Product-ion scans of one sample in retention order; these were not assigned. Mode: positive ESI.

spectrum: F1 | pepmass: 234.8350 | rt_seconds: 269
  mz[138.0668] = 13
  mz[154.9668] = 4
  mz[195.0883] = 100
  mz[195.9105] = 7
  mz[195.9319] = 13
  mz[196.0872] = 9

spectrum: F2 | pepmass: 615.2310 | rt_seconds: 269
  mz[213.1595] = 94
  mz[358.0627] = 100
  mz[446.7252] = 56
  mz[452.8901] = 54
  mz[517.2899] = 57
  mz[529.1304] = 82
  mz[546.2060] = 56
  mz[557.2426] = 77
  mz[574.2197] = 57
  mz[575.2173] = 86

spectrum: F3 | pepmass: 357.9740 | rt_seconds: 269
  mz[149.9813] = 41
  mz[212.8792] = 45
  mz[233.8625] = 48
  mz[236.1489] = 100
  mz[244.1883] = 49
  mz[275.0679] = 86
  mz[275.9742] = 46
  mz[277.0875] = 57
  mz[320.2503] = 45
  mz[341.0147] = 47

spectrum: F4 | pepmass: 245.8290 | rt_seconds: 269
  mz[124.0880] = 71
  mz[128.9583] = 32
  mz[161.9804] = 36
  mz[188.0293] = 34
  mz[190.9324] = 52
  mz[201.0533] = 34
  mz[207.0279] = 100
  mz[207.0388] = 61
  mz[207.8743] = 33
  mz[208.0388] = 42

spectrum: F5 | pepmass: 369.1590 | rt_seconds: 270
  mz[239.9054] = 28
  mz[242.7953] = 13
  mz[244.7924] = 97
  mz[245.7898] = 22
  mz[262.7910] = 13
  mz[262.8046] = 20
  mz[266.9989] = 45
  mz[329.8020] = 14
  mz[329.8172] = 14
  mz[355.0695] = 100

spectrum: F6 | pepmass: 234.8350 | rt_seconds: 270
  mz[110.9804] = 8
  mz[113.9391] = 10
  mz[138.0682] = 7
  mz[139.0692] = 5
  mz[155.9759] = 7
  mz[175.9189] = 6
  mz[193.9286] = 7
  mz[195.0863] = 100
  mz[195.9289] = 13
  mz[197.9309] = 7

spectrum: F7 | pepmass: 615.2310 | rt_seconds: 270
  mz[286.0970] = 71
  mz[430.3842] = 63
  mz[450.2713] = 71
  mz[498.1356] = 81
  mz[501.0009] = 59
  mz[501.4452] = 95
  mz[536.7205] = 61
  mz[546.2021] = 63
  mz[574.2181] = 100
  mz[581.3328] = 62

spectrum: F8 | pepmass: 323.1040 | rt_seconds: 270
  mz[202.8576] = 23
  mz[213.8891] = 22
  mz[215.8894] = 62
  mz[241.8847] = 24
  mz[243.8826] = 100
  mz[251.1283] = 36
  mz[281.0503] = 28
  mz[284.1047] = 10
  mz[284.2918] = 11
  mz[285.1006] = 97

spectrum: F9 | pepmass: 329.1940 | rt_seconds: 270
  mz[172.8606] = 67
  mz[189.8640] = 29
  mz[202.8737] = 44
  mz[217.8849] = 69
  mz[218.8672] = 22
  mz[218.8825] = 22
  mz[219.8826] = 38
  mz[245.8776] = 48
  mz[246.8620] = 100
  mz[290.8535] = 23

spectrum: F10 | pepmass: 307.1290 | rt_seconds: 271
  mz[151.8818] = 14
  mz[156.8916] = 29
  mz[184.8870] = 94
  mz[206.8977] = 18
  mz[206.9215] = 24
  mz[207.8987] = 22
  mz[235.1525] = 100
  mz[251.0576] = 17
  mz[267.0118] = 15
  mz[267.9977] = 26

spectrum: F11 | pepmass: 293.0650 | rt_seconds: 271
  mz[86.0583] = 19
  mz[171.8619] = 23
  mz[172.8630] = 27
  mz[173.8651] = 22
  mz[212.8817] = 43
  mz[213.8889] = 41
  mz[214.8885] = 20
  mz[251.0435] = 100
  mz[251.0562] = 23
  mz[256.2585] = 23

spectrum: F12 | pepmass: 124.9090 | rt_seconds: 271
  mz[85.0499] = 100

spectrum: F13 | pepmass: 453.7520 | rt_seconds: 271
  mz[349.1314] = 12
  mz[372.7144] = 12
  mz[373.7113] = 15
  mz[395.3581] = 14
  mz[411.3695] = 11
  mz[413.2670] = 100
  mz[413.3912] = 15
  mz[414.2676] = 30
  mz[414.3825] = 13
  mz[436.1461] = 25

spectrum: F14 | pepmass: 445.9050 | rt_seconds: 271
  mz[318.7740] = 25
  mz[321.7726] = 25
  mz[321.7881] = 36
  mz[324.9887] = 28
  mz[341.0176] = 100
  mz[363.0483] = 28
  mz[363.7878] = 40
  mz[366.0845] = 36
  mz[399.2249] = 25
  mz[405.3505] = 28

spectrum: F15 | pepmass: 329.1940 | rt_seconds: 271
  mz[172.8606] = 42
  mz[189.8663] = 32
  mz[202.8728] = 49
  mz[217.8598] = 27
  mz[217.8828] = 42
  mz[218.8834] = 20
  mz[245.8839] = 36
  mz[246.8603] = 100
  mz[268.9754] = 27
  mz[289.0838] = 22

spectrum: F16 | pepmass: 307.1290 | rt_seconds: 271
  mz[151.9178] = 12
  mz[156.8889] = 37
  mz[165.8898] = 13
  mz[177.1049] = 20
  mz[184.8875] = 100
  mz[206.9236] = 13
  mz[227.8650] = 14
  mz[235.1570] = 31
  mz[250.8986] = 14
  mz[266.9992] = 31

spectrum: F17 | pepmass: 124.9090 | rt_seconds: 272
  mz[78.0356] = 100
  mz[80.0491] = 30
  mz[109.0295] = 16
  mz[109.0553] = 32

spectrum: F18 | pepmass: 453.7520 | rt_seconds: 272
  mz[194.0495] = 14
  mz[283.3410] = 14
  mz[329.7986] = 16
  mz[365.8872] = 14
  mz[367.0310] = 14
  mz[372.7138] = 14
  mz[413.2605] = 100
  mz[413.3794] = 13
  mz[415.2627] = 17
  mz[420.8337] = 21

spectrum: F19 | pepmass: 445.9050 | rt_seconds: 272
  mz[215.7893] = 30
  mz[272.7890] = 26
  mz[276.7942] = 39
  mz[284.7734] = 27
  mz[321.7786] = 79
  mz[341.0179] = 100
  mz[343.0263] = 31
  mz[344.9054] = 26
  mz[364.0543] = 27
  mz[367.1675] = 43

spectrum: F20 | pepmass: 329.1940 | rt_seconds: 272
  mz[172.8624] = 30
  mz[189.8638] = 19
  mz[190.8704] = 19
  mz[202.8772] = 20
  mz[217.8575] = 25
  mz[217.8856] = 44
  mz[219.8837] = 23
  mz[245.8789] = 32
  mz[246.8614] = 100
  mz[268.9791] = 24

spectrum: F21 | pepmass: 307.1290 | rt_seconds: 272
  mz[156.8918] = 43
  mz[157.8946] = 25
  mz[177.1138] = 24
  mz[184.8852] = 100
  mz[206.9229] = 29
  mz[224.9296] = 35
  mz[235.1520] = 73
  mz[248.8460] = 23
  mz[265.1062] = 29
  mz[266.9989] = 29

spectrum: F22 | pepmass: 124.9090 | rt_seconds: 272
  mz[78.0312] = 78
  mz[80.0479] = 98
  mz[86.0173] = 100
  mz[122.0313] = 31

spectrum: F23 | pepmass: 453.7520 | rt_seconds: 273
  mz[235.0034] = 14
  mz[250.1260] = 14
  mz[368.2630] = 18
  mz[370.0041] = 14
  mz[372.7168] = 34
  mz[413.2641] = 100
  mz[414.2654] = 28
  mz[414.3778] = 13
  mz[415.2883] = 25
  mz[438.1350] = 13

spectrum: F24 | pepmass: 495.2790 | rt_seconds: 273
  mz[211.0280] = 56
  mz[297.0799] = 84
  mz[311.7635] = 52
  mz[322.7889] = 73
  mz[343.9142] = 81
  mz[350.8287] = 53
  mz[353.9130] = 100
  mz[412.0882] = 67
  mz[455.0756] = 54
  mz[455.0968] = 58

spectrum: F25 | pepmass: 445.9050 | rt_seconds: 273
  mz[207.0391] = 34
  mz[269.9571] = 32
  mz[273.7933] = 38
  mz[316.7932] = 47
  mz[318.7937] = 48
  mz[321.7789] = 49
  mz[325.1786] = 30
  mz[341.0182] = 100
  mz[342.0185] = 65
  mz[437.6743] = 33

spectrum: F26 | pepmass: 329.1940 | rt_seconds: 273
  mz[172.8629] = 63
  mz[189.8660] = 36
  mz[202.8717] = 61
  mz[217.8513] = 25
  mz[217.8809] = 91
  mz[245.8772] = 51
  mz[246.8616] = 100
  mz[246.8876] = 21
  mz[247.8755] = 53
  mz[249.8327] = 24

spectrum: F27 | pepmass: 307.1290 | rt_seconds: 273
  mz[156.8931] = 19
  mz[163.1264] = 11
  mz[177.1067] = 11
  mz[184.8850] = 66
  mz[206.9282] = 10
  mz[207.9053] = 15
  mz[223.8508] = 13
  mz[235.1516] = 100
  mz[251.0421] = 12
  mz[267.9980] = 10

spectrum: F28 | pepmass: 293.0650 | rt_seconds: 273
  mz[171.8616] = 38
  mz[172.8633] = 38
  mz[179.9464] = 41
  mz[189.9111] = 37
  mz[212.8824] = 41
  mz[213.8880] = 100
  mz[214.8939] = 50
  mz[251.0415] = 76
  mz[251.0780] = 38
  mz[264.2613] = 34

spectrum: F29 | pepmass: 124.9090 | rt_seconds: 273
  mz[80.0458] = 100
  mz[80.0547] = 67
  mz[83.0538] = 53
  mz[87.0171] = 95
  mz[122.0201] = 93

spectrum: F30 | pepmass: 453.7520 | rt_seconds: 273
  mz[331.9559] = 13
  mz[334.2989] = 8
  mz[338.1895] = 9
  mz[370.9842] = 13
  mz[371.9912] = 13
  mz[372.7104] = 20
  mz[395.3564] = 12
  mz[413.2680] = 100
  mz[414.2673] = 28
  mz[423.2793] = 10

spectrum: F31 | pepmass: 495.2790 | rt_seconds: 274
  mz[162.0131] = 91
  mz[322.7947] = 76
  mz[333.7378] = 100
  mz[339.1529] = 84
  mz[373.0386] = 98
  mz[395.0952] = 83
  mz[397.3530] = 90
  mz[412.7784] = 77
  mz[455.0604] = 87
  mz[480.3612] = 87

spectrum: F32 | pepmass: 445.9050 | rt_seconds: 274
  mz[149.0474] = 21
  mz[207.0226] = 29
  mz[221.1303] = 20
  mz[273.7959] = 34
  mz[274.8032] = 21
  mz[301.3636] = 22
  mz[318.7858] = 20
  mz[324.9977] = 20
  mz[341.0198] = 100
  mz[342.0252] = 40

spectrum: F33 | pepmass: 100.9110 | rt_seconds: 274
  mz[58.2938] = 41
  mz[61.2035] = 100
  mz[61.3289] = 47
  mz[65.6035] = 57
  mz[68.4063] = 47
  mz[80.6846] = 42
  mz[83.5178] = 53
  mz[88.2685] = 66
  mz[92.5459] = 45
  mz[93.7119] = 46

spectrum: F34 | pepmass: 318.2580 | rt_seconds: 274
  mz[172.8579] = 19
  mz[219.8568] = 59
  mz[237.0628] = 15
  mz[260.8840] = 19
  mz[279.0953] = 100
  mz[281.0477] = 95
  mz[281.0650] = 19
  mz[282.2780] = 84
  mz[300.2889] = 99
  mz[301.2998] = 16

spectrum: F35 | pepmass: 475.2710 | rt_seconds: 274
  mz[307.1084] = 40
  mz[337.9335] = 10
  mz[360.0070] = 9
  mz[363.1714] = 100
  mz[364.1691] = 19
  mz[365.1675] = 10
  mz[375.9572] = 10
  mz[419.2299] = 16
  mz[429.2042] = 11
  mz[443.7885] = 13

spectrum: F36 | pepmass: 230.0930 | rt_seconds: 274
  mz[77.0367] = 75
  mz[103.9645] = 56
  mz[146.9148] = 74
  mz[148.0818] = 63
  mz[148.9118] = 72
  mz[160.9142] = 100
  mz[166.0442] = 55
  mz[188.9902] = 64
  mz[189.0220] = 83
  mz[190.0065] = 85

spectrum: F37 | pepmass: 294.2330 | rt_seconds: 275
  mz[113.9624] = 13
  mz[172.8616] = 28
  mz[185.8752] = 13
  mz[187.8694] = 17
  mz[189.8649] = 10
  mz[213.8883] = 52
  mz[215.8638] = 15
  mz[215.8904] = 65
  mz[256.2617] = 100
  mz[294.2307] = 32

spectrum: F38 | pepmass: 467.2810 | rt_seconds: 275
  mz[169.0733] = 37
  mz[169.9997] = 31
  mz[184.0199] = 33
  mz[306.0317] = 30
  mz[344.7076] = 100
  mz[344.7317] = 85
  mz[387.7972] = 28
  mz[402.1228] = 33
  mz[425.3287] = 42
  mz[429.7260] = 44

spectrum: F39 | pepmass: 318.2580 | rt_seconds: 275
  mz[172.8611] = 22
  mz[175.8667] = 18
  mz[219.8608] = 38
  mz[249.0777] = 16
  mz[260.8843] = 16
  mz[279.0960] = 96
  mz[281.0495] = 84
  mz[282.2797] = 100
  mz[300.2849] = 59
  mz[301.2839] = 23

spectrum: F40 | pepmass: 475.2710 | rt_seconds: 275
  mz[251.0414] = 39
  mz[276.7876] = 12
  mz[307.1088] = 38
  mz[347.7119] = 18
  mz[351.1451] = 12
  mz[355.7514] = 12
  mz[363.1705] = 100
  mz[392.9048] = 12
  mz[435.3234] = 11
  mz[475.2663] = 13

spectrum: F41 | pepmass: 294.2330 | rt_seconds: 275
  mz[115.9627] = 20
  mz[167.8617] = 26
  mz[172.8603] = 18
  mz[185.8710] = 21
  mz[187.8672] = 23
  mz[213.8705] = 21
  mz[213.8924] = 39
  mz[215.8751] = 29
  mz[215.8947] = 40
  mz[256.2645] = 100

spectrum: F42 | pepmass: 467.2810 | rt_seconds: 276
  mz[131.0245] = 26
  mz[169.9944] = 25
  mz[338.1934] = 37
  mz[340.7316] = 27
  mz[344.7179] = 100
  mz[367.7828] = 31
  mz[426.3257] = 40
  mz[427.3476] = 25
  mz[429.7322] = 27
  mz[446.1483] = 34

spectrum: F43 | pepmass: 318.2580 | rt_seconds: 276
  mz[172.8639] = 12
  mz[219.8600] = 43
  mz[221.8601] = 17
  mz[235.9795] = 12
  mz[260.8849] = 11
  mz[279.0955] = 61
  mz[280.0970] = 26
  mz[281.0551] = 100
  mz[282.2800] = 25
  mz[300.2876] = 25

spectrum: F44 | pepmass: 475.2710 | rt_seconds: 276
  mz[57.0701] = 15
  mz[251.0454] = 23
  mz[307.1019] = 30
  mz[353.0880] = 13
  mz[363.1680] = 100
  mz[364.1715] = 16
  mz[388.7534] = 13
  mz[396.1122] = 28
  mz[417.0892] = 14
  mz[424.7099] = 17

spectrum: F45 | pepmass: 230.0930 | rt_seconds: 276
  mz[84.9562] = 56
  mz[104.9548] = 60
  mz[109.9483] = 66
  mz[148.0822] = 89
  mz[148.9115] = 72
  mz[150.9751] = 100
  mz[157.9758] = 61
  mz[160.9123] = 75
  mz[162.0133] = 78
  mz[188.9030] = 73

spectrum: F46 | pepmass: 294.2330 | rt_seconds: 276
  mz[165.9595] = 14
  mz[172.8598] = 11
  mz[185.8754] = 11
  mz[187.8667] = 31
  mz[212.9038] = 10
  mz[213.8901] = 32
  mz[215.8887] = 70
  mz[256.2638] = 100
  mz[257.2719] = 10
  mz[281.0521] = 10

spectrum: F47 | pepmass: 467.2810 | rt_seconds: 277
  mz[161.9699] = 31
  mz[168.0629] = 37
  mz[280.8908] = 32
  mz[335.0227] = 33
  mz[342.7211] = 58
  mz[344.7199] = 100
  mz[362.1486] = 48
  mz[366.1022] = 30
  mz[425.3205] = 43
  mz[427.3680] = 38

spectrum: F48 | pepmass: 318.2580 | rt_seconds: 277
  mz[172.8677] = 13
  mz[219.8583] = 34
  mz[237.8723] = 14
  mz[237.8998] = 9
  mz[277.0989] = 13
  mz[279.0913] = 100
  mz[280.0926] = 18
  mz[281.0520] = 57
  mz[300.2897] = 21
  mz[308.0139] = 8

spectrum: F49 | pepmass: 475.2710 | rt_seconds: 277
  mz[251.0483] = 32
  mz[275.1369] = 20
  mz[307.1079] = 45
  mz[332.8017] = 26
  mz[355.2210] = 25
  mz[363.1766] = 100
  mz[373.0502] = 19
  mz[400.7051] = 23
  mz[406.0135] = 35
  mz[433.6645] = 36

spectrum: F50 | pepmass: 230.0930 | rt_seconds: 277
  mz[101.9591] = 37
  mz[108.0512] = 36
  mz[147.9494] = 29
  mz[147.9865] = 30
  mz[148.0891] = 100
  mz[151.9252] = 29
  mz[167.0163] = 32
  mz[169.0580] = 38
  mz[189.0377] = 40
  mz[196.0257] = 30

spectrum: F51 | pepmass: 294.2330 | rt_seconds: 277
  mz[159.1233] = 12
  mz[169.8602] = 15
  mz[174.8614] = 23
  mz[174.8746] = 12
  mz[187.8731] = 20
  mz[212.8775] = 38
  mz[213.8913] = 45
  mz[215.8679] = 18
  mz[215.8871] = 80
  mz[256.2618] = 100

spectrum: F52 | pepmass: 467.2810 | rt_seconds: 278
  mz[121.9960] = 23
  mz[170.0043] = 23
  mz[219.9305] = 22
  mz[300.9215] = 31
  mz[328.8013] = 21
  mz[335.0304] = 22
  mz[342.7066] = 21
  mz[344.7178] = 100
  mz[358.3216] = 23
  mz[425.3245] = 26

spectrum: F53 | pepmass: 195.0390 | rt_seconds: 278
  mz[72.9374] = 20
  mz[110.0711] = 6
  mz[113.9636] = 57
  mz[115.9637] = 10
  mz[138.0670] = 100
  mz[139.0688] = 12

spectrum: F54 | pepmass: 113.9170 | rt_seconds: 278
  mz[63.0247] = 47
  mz[90.0312] = 100
  mz[112.0364] = 14

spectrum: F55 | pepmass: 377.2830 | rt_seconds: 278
  mz[251.1745] = 100
  mz[251.1875] = 79
  mz[252.1842] = 39
  mz[253.1930] = 30
  mz[283.2430] = 30
  mz[293.2254] = 83
  mz[294.2256] = 29
  mz[295.1265] = 34
  mz[307.2454] = 38
  mz[335.1589] = 52

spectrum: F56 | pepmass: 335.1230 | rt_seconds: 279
  mz[167.1566] = 18
  mz[214.9120] = 13
  mz[215.8844] = 26
  mz[235.9380] = 16
  mz[250.0945] = 15
  mz[253.0814] = 27
  mz[255.8381] = 19
  mz[268.0788] = 18
  mz[276.9627] = 100
  mz[294.1704] = 14

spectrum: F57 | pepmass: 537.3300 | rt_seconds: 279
  mz[155.9897] = 48
  mz[188.0152] = 35
  mz[221.9648] = 35
  mz[281.0511] = 100
  mz[408.2712] = 92
  mz[413.2875] = 41
  mz[413.8009] = 65
  mz[497.2580] = 80
  mz[497.2841] = 45
  mz[498.4184] = 46

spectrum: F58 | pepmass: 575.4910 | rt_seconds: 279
  mz[89.0641] = 31
  mz[95.0818] = 29
  mz[170.0063] = 22
  mz[228.8604] = 25
  mz[375.7950] = 25
  mz[406.2568] = 32
  mz[408.2600] = 100
  mz[409.2782] = 83
  mz[560.8087] = 27
  mz[575.4825] = 52

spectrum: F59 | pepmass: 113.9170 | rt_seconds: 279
  mz[89.0370] = 100

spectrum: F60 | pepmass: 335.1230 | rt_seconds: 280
  mz[172.8641] = 44
  mz[208.9514] = 20
  mz[215.8920] = 20
  mz[219.8584] = 31
  mz[234.9357] = 27
  mz[235.9375] = 34
  mz[248.9651] = 21
  mz[253.0893] = 34
  mz[274.9599] = 27
  mz[276.9632] = 100

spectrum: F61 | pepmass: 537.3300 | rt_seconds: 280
  mz[170.0039] = 36
  mz[184.0176] = 43
  mz[281.0512] = 50
  mz[318.7935] = 42
  mz[408.2701] = 100
  mz[409.2718] = 27
  mz[413.2607] = 36
  mz[453.7844] = 29
  mz[457.1040] = 27
  mz[498.2921] = 34

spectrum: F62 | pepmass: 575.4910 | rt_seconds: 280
  mz[79.0546] = 11
  mz[221.0308] = 14
  mz[396.4680] = 12
  mz[406.8071] = 15
  mz[442.9270] = 13
  mz[451.2029] = 15
  mz[451.6571] = 14
  mz[518.1699] = 16
  mz[562.0471] = 22
  mz[575.4978] = 100

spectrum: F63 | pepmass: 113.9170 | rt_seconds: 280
  mz[113.4060] = 100

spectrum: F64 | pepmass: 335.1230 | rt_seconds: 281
  mz[172.8624] = 16
  mz[185.0126] = 18
  mz[235.9447] = 20
  mz[253.9511] = 23
  mz[255.8354] = 31
  mz[275.9647] = 31
  mz[276.9687] = 100
  mz[281.0479] = 15
  mz[295.0049] = 15
  mz[329.1344] = 15

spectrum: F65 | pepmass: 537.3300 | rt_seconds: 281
  mz[141.9562] = 40
  mz[141.9701] = 100
  mz[170.0033] = 55
  mz[184.0153] = 55
  mz[221.9509] = 45
  mz[281.0479] = 39
  mz[341.0126] = 32
  mz[408.2642] = 77
  mz[413.2786] = 74
  mz[497.1336] = 48

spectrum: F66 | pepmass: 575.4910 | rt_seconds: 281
  mz[137.1294] = 68
  mz[170.0052] = 68
  mz[334.1562] = 75
  mz[396.6609] = 66
  mz[405.7118] = 69
  mz[442.0529] = 83
  mz[477.9225] = 100
  mz[526.6628] = 95
  mz[531.3043] = 57
  mz[539.0148] = 72

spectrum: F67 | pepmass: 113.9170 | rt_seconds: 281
  mz[60.1261] = 43
  mz[77.0380] = 100

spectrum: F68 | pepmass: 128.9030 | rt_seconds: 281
  mz[72.9398] = 61
  mz[74.9378] = 48
  mz[87.9993] = 68
  mz[91.0546] = 100
  mz[111.9625] = 49
  mz[113.9640] = 32
  mz[115.9659] = 48
  mz[116.0548] = 31

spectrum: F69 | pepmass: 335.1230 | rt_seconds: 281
  mz[172.8639] = 53
  mz[209.9630] = 37
  mz[251.9520] = 43
  mz[252.8298] = 53
  mz[253.0875] = 100
  mz[254.0820] = 55
  mz[255.8315] = 44
  mz[256.0823] = 61
  mz[276.9677] = 80
  mz[321.3329] = 42

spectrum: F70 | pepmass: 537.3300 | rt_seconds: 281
  mz[113.9779] = 19
  mz[280.1854] = 23
  mz[281.0469] = 27
  mz[335.0286] = 21
  mz[378.0845] = 41
  mz[407.2538] = 20
  mz[408.2674] = 100
  mz[408.7806] = 19
  mz[413.8152] = 29
  mz[497.2787] = 32

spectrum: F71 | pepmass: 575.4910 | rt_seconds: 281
  mz[83.0854] = 62
  mz[142.0061] = 80
  mz[449.6557] = 93
  mz[454.6594] = 70
  mz[470.1826] = 65
  mz[470.4414] = 67
  mz[475.3951] = 68
  mz[496.6670] = 66
  mz[521.3079] = 100
  mz[557.4038] = 79

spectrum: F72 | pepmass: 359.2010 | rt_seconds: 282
  mz[73.0482] = 31
  mz[231.8934] = 29
  mz[251.0390] = 29
  mz[277.0972] = 37
  mz[278.0851] = 40
  mz[279.0972] = 41
  mz[281.1163] = 35
  mz[281.9892] = 36
  mz[327.9648] = 40
  mz[341.0179] = 100

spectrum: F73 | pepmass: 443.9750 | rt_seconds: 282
  mz[211.0649] = 18
  mz[318.7936] = 32
  mz[319.7849] = 32
  mz[321.7865] = 24
  mz[341.0200] = 100
  mz[342.0093] = 14
  mz[361.0260] = 12
  mz[363.0436] = 21
  mz[363.7878] = 17
  mz[404.2571] = 12

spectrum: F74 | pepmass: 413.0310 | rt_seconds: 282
  mz[119.0884] = 54
  mz[217.9603] = 49
  mz[270.1135] = 54
  mz[284.7852] = 88
  mz[286.1465] = 44
  mz[287.7955] = 67
  mz[353.3197] = 83
  mz[355.0700] = 50
  mz[356.9717] = 100
  mz[357.9681] = 49

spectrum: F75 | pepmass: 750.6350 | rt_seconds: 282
  mz[307.0216] = 9
  mz[380.4611] = 9
  mz[488.3848] = 7
  mz[495.7130] = 8
  mz[576.4653] = 9
  mz[602.3804] = 6
  mz[611.0757] = 7
  mz[630.4941] = 6
  mz[733.6193] = 8
  mz[750.6238] = 100

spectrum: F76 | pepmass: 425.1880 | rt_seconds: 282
  mz[83.0884] = 51
  mz[257.8254] = 40
  mz[314.0782] = 41
  mz[323.0361] = 42
  mz[334.0248] = 43
  mz[342.1208] = 59
  mz[343.7048] = 100
  mz[345.0908] = 40
  mz[346.9757] = 55
  mz[384.7342] = 39

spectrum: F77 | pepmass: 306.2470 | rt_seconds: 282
  mz[128.8794] = 14
  mz[156.8922] = 16
  mz[184.8856] = 100
  mz[206.9431] = 11
  mz[224.8582] = 13
  mz[247.9557] = 15
  mz[266.9900] = 17
  mz[267.0049] = 18
  mz[267.9959] = 11
  mz[268.9886] = 16

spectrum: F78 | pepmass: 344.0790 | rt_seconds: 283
  mz[172.8622] = 100
  mz[174.8786] = 25
  mz[190.8689] = 26
  mz[203.8628] = 12
  mz[219.8572] = 41
  mz[262.8534] = 34
  mz[262.8690] = 14
  mz[302.0775] = 21
  mz[303.0871] = 12
  mz[305.0922] = 17

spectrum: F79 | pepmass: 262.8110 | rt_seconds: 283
  mz[142.9812] = 18
  mz[151.9217] = 15
  mz[160.9912] = 20
  mz[177.0375] = 10
  mz[184.0058] = 100
  mz[207.0298] = 14
  mz[223.1891] = 25
  mz[224.1844] = 11
  mz[225.0567] = 14
  mz[246.2323] = 13

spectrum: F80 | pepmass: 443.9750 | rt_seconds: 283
  mz[207.0316] = 29
  mz[318.7969] = 70
  mz[319.7868] = 88
  mz[320.7875] = 68
  mz[321.7800] = 39
  mz[324.9901] = 33
  mz[335.1690] = 29
  mz[341.0142] = 100
  mz[363.7928] = 40
  mz[365.2107] = 28

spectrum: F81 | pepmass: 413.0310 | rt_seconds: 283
  mz[215.1860] = 42
  mz[238.7937] = 45
  mz[245.0308] = 51
  mz[256.0707] = 53
  mz[284.7821] = 51
  mz[331.9616] = 46
  mz[332.9982] = 54
  mz[334.0194] = 100
  mz[351.0794] = 66
  mz[373.1653] = 43

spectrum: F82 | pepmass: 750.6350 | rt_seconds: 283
  mz[301.1528] = 11
  mz[465.2561] = 10
  mz[480.3666] = 9
  mz[488.3844] = 16
  mz[542.8667] = 7
  mz[547.1569] = 8
  mz[566.0140] = 7
  mz[581.1082] = 9
  mz[643.0731] = 9
  mz[750.6342] = 100

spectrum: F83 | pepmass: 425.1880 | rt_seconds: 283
  mz[261.8082] = 37
  mz[293.8271] = 44
  mz[295.0170] = 46
  mz[315.1236] = 41
  mz[324.9745] = 65
  mz[325.9448] = 47
  mz[334.0235] = 47
  mz[343.7100] = 76
  mz[385.0749] = 100
  mz[386.0938] = 37

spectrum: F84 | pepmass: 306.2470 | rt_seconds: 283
  mz[107.0862] = 16
  mz[150.9982] = 18
  mz[156.8884] = 88
  mz[157.9010] = 15
  mz[184.8862] = 60
  mz[206.9011] = 16
  mz[206.9193] = 15
  mz[225.1521] = 26
  mz[235.8418] = 18
  mz[266.9996] = 100

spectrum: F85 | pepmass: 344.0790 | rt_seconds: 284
  mz[170.8647] = 10
  mz[172.8621] = 100
  mz[173.8676] = 14
  mz[174.8775] = 16
  mz[190.8705] = 26
  mz[217.8548] = 14
  mz[218.8691] = 25
  mz[219.8589] = 42
  mz[262.8573] = 32
  mz[302.0803] = 20

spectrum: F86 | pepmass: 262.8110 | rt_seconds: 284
  mz[97.9688] = 6
  mz[142.9800] = 13
  mz[160.9891] = 14
  mz[182.0110] = 9
  mz[184.0057] = 100
  mz[223.1887] = 24

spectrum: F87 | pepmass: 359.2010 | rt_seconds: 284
  mz[213.8972] = 50
  mz[234.9150] = 92
  mz[251.0439] = 46
  mz[256.0336] = 61
  mz[275.0679] = 85
  mz[277.9162] = 47
  mz[281.1139] = 100
  mz[341.0285] = 47
  mz[342.0193] = 54
  mz[343.0178] = 44

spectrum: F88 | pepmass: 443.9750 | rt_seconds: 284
  mz[213.7939] = 31
  mz[273.7885] = 30
  mz[318.8019] = 30
  mz[319.7843] = 70
  mz[320.7939] = 39
  mz[321.7717] = 33
  mz[341.0176] = 100
  mz[342.0146] = 46
  mz[343.0182] = 45
  mz[429.1013] = 28

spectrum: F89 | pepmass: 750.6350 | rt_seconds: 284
  mz[439.9241] = 8
  mz[440.7797] = 8
  mz[488.4030] = 7
  mz[492.0341] = 8
  mz[504.6896] = 8
  mz[517.5884] = 8
  mz[629.6479] = 8
  mz[645.5258] = 7
  mz[675.3356] = 7
  mz[750.6274] = 100

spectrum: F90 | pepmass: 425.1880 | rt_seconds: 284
  mz[55.0527] = 42
  mz[97.9684] = 61
  mz[231.1371] = 42
  mz[318.7973] = 41
  mz[324.0107] = 55
  mz[343.7168] = 77
  mz[344.9638] = 43
  mz[384.9983] = 58
  mz[385.0746] = 100
  mz[386.2744] = 40

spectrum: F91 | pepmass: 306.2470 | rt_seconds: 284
  mz[151.9205] = 14
  mz[156.8858] = 33
  mz[173.8710] = 17
  mz[184.8834] = 100
  mz[206.9199] = 16
  mz[223.8645] = 21
  mz[227.8588] = 15
  mz[264.1314] = 21
  mz[266.9960] = 89
  mz[267.9997] = 20

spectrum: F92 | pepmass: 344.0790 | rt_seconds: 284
  mz[170.8673] = 18
  mz[172.8628] = 100
  mz[173.8670] = 14
  mz[174.8742] = 28
  mz[190.8707] = 24
  mz[219.8582] = 26
  mz[262.8575] = 42
  mz[302.0802] = 30
  mz[303.0895] = 18
  mz[304.9024] = 16

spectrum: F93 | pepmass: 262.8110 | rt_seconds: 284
  mz[142.9785] = 16
  mz[160.9927] = 12
  mz[182.0113] = 11
  mz[184.0048] = 100
  mz[207.0315] = 9
  mz[223.0602] = 7
  mz[223.1857] = 36
  mz[225.0430] = 4

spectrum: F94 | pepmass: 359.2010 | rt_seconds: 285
  mz[172.8672] = 52
  mz[218.9606] = 48
  mz[236.9665] = 50
  mz[275.0832] = 60
  mz[278.0979] = 37
  mz[281.1265] = 37
  mz[325.1891] = 100
  mz[341.0155] = 86
  mz[342.0239] = 87
  mz[342.9995] = 37

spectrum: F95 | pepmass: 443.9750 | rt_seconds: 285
  mz[213.7949] = 28
  mz[229.7730] = 35
  mz[274.8046] = 27
  mz[319.7800] = 43
  mz[319.7957] = 49
  mz[321.7825] = 62
  mz[334.7843] = 37
  mz[341.0188] = 100
  mz[363.7876] = 26
  mz[405.3541] = 27

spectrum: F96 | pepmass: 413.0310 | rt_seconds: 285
  mz[117.0777] = 73
  mz[207.0760] = 52
  mz[274.9120] = 53
  mz[326.9626] = 76
  mz[331.9928] = 53
  mz[332.9763] = 100
  mz[334.0205] = 60
  mz[334.1602] = 72
  mz[384.8303] = 60
  mz[391.8260] = 59

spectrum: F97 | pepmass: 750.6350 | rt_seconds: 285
  mz[87.0432] = 75
  mz[427.3708] = 70
  mz[431.1059] = 87
  mz[448.7747] = 88
  mz[485.3131] = 75
  mz[498.3764] = 87
  mz[532.0634] = 100
  mz[577.1090] = 73
  mz[600.1942] = 73
  mz[668.2057] = 73

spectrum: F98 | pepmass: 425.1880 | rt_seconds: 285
  mz[201.8828] = 71
  mz[258.9158] = 65
  mz[293.0250] = 100
  mz[334.0110] = 89
  mz[334.9921] = 52
  mz[338.1021] = 57
  mz[343.7051] = 66
  mz[344.7168] = 56
  mz[387.1811] = 52
  mz[419.3143] = 54

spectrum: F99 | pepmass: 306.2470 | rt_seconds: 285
  mz[156.8897] = 49
  mz[157.8899] = 13
  mz[173.8685] = 16
  mz[184.8829] = 61
  mz[219.8586] = 18
  mz[225.0870] = 17
  mz[264.0570] = 12
  mz[264.1277] = 100
  mz[266.9993] = 90
  mz[268.9791] = 25

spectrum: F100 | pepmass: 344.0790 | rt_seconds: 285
  mz[170.8632] = 9
  mz[172.8611] = 100
  mz[174.8780] = 22
  mz[190.8740] = 15
  mz[203.8612] = 9
  mz[219.8598] = 39
  mz[237.8726] = 12
  mz[262.8560] = 36
  mz[265.8652] = 13
  mz[302.0827] = 15

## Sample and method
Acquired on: Xevo TQ MS
Run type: blank
Data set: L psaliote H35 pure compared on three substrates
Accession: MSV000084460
